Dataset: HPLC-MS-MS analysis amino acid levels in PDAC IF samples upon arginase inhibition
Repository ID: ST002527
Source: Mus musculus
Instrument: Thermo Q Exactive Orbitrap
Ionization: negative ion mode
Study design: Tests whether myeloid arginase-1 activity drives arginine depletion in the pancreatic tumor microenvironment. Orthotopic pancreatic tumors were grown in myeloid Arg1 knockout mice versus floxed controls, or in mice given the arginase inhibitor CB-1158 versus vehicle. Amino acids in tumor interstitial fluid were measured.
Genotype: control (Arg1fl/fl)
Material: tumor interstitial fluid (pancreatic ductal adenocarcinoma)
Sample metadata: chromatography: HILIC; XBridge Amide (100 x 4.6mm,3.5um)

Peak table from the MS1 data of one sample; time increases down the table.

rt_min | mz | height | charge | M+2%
7.51 | 144.045 | 7.5e4 | - | -
7.53 | 163.061 | 3.0e5 | - | -
7.53 | 92.034 | 2.6e5 | - | -
7.53 | 82.972 | 1.6e5 | - | -
7.53 | 231.045 | 1.4e5 | - | -
7.53 | 118.931 | 1.3e5 | - | -
7.53 | 215.033 | 1.2e5 | - | -
7.53 | 172.098 | 8.6e4 | - | -
7.56 | 128.960 | 5.4e5 | - | -
7.56 | 229.048 | 4.7e5 | - | -
7.56 | 188.972 | 1.4e5 | - | -
7.56 | 201.113 | 1.2e5 | - | -
7.56 | 242.078 | 1.2e5 | - | -
7.56 | 99.045 | 1.1e5 | - | -
7.56 | 165.023 | 6.4e4 | - | -
7.58 | 102.957 | 2.0e5 | - | -
7.58 | 235.082 | 1.3e5 | - | -
7.58 | 112.023 | 1.0e5 | - | -
7.58 | 198.075 | 8.8e4 | - | -
7.58 | 221.066 | 8.0e4 | - | -
7.58 | 283.103 | 7.7e4 | - | -
7.58 | 175.001 | 7.6e4 | - | -
7.58 | 212.024 | 7.1e4 | - | -
7.61 | 88.635 | 2.0e5 | - | -
7.61 | 295.086 | 4.3e4 | - | -
7.61 | 178.943 | 3.9e4 | - | -
7.63 | 136.101 | 6.4e5 | - | -
7.63 | 202.987 | 6.4e5 | 1 | -
7.63 | 89.034 | 5.5e5 | - | -
7.63 | 123.902 | 4.9e5 | - | -
7.63 | 88.850 | 2.9e5 | - | -
7.63 | 227.059 | 2.6e5 | - | -
7.63 | 92.034 | 2.3e5 | - | -
7.63 | 125.900 | 1.8e5 | - | -
7.63 | 219.108 | 1.5e5 | - | -
7.63 | 212.090 | 1.4e5 | - | -
7.63 | 228.064 | 1.1e5 | - | -
7.63 | 136.107 | 8.3e4 | - | -
7.63 | 139.109 | 8.1e4 | - | -
7.63 | 214.049 | 7.7e4 | - | -
